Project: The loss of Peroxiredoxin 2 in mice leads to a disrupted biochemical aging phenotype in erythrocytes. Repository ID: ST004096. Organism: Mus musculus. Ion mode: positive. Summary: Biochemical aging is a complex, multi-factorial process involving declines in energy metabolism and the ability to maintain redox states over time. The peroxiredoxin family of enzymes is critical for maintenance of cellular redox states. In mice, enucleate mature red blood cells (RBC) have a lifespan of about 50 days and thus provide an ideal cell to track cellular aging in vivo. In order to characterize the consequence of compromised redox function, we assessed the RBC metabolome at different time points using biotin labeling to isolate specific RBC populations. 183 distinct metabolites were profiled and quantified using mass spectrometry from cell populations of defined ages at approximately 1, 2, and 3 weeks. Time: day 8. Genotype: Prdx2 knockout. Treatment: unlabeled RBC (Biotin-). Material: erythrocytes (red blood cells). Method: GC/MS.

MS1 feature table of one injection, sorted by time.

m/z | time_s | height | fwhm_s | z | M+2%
100.1 | 575 | 8.7e4 | 2 | - | -
210.1 | 575 | 7.8e4 | 1 | - | -
214.2 | 575 | 7.3e4 | 1 | - | -
153.3 | 575 | 6.8e4 | 1 | - | -
117.0 | 575 | 6.8e4 | 2 | - | -
148.1 | 577 | 7.6e4 | 3 | - | -
191.2 | 577 | 6.9e4 | 2 | - | -
146.7 | 580 | 1.5e5 | 2 | - | -
209.1 | 580 | 9.0e4 | 1 | - | -
96.1 | 580 | 8.3e4 | 1 | - | -
227.4 | 583 | 1.2e5 | 2 | - | -
257.2 | 583 | 8.9e4 | 2 | - | -
96.3 | 583 | 7.5e4 | 3 | - | -
269.3 | 583 | 2.8e5 | 2 | - | -
81.2 | 583 | 1.5e5 | 2 | - | -
226.8 | 583 | 1.2e5 | 2 | - | -
159.1 | 583 | 9.5e4 | 2 | - | -
268.0 | 583 | 9.1e4 | 1 | - | -
286.5 | 583 | 8.3e4 | 1 | 1 | -
142.5 | 583 | 6.8e4 | 1 | - | -
186.7 | 583 | 6.8e4 | 2 | - | -
71.3 | 584 | 3.2e5 | 1 | - | -
201.3 | 584 | 2.7e5 | 1 | 1 | 10
56.1 | 584 | 2.7e5 | 1 | - | -
98.1 | 584 | 2.5e5 | 1 | - | -
97.1 | 584 | 2.1e5 | 1 | - | -
61.1 | 584 | 2.1e5 | 1 | - | -
83.1 | 584 | 1.9e5 | 1 | - | -
95.1 | 584 | 1.8e5 | 2 | - | -
187.3 | 584 | 1.6e5 | 1 | 1 | -
269.7 | 584 | 1.6e5 | 1 | - | -
185.3 | 584 | 1.5e5 | 1 | - | -
143.2 | 584 | 1.5e5 | 2 | - | -
58.2 | 584 | 1.4e5 | 1 | - | -
243.2 | 584 | 1.4e5 | 1 | - | -
268.7 | 584 | 1.4e5 | 1 | - | -
68.1 | 584 | 1.1e5 | 1 | - | -
89.1 | 584 | 1.1e5 | 1 | - | -
85.1 | 584 | 1.0e5 | 1 | - | -
54.1 | 584 | 9.2e4 | 1 | - | -
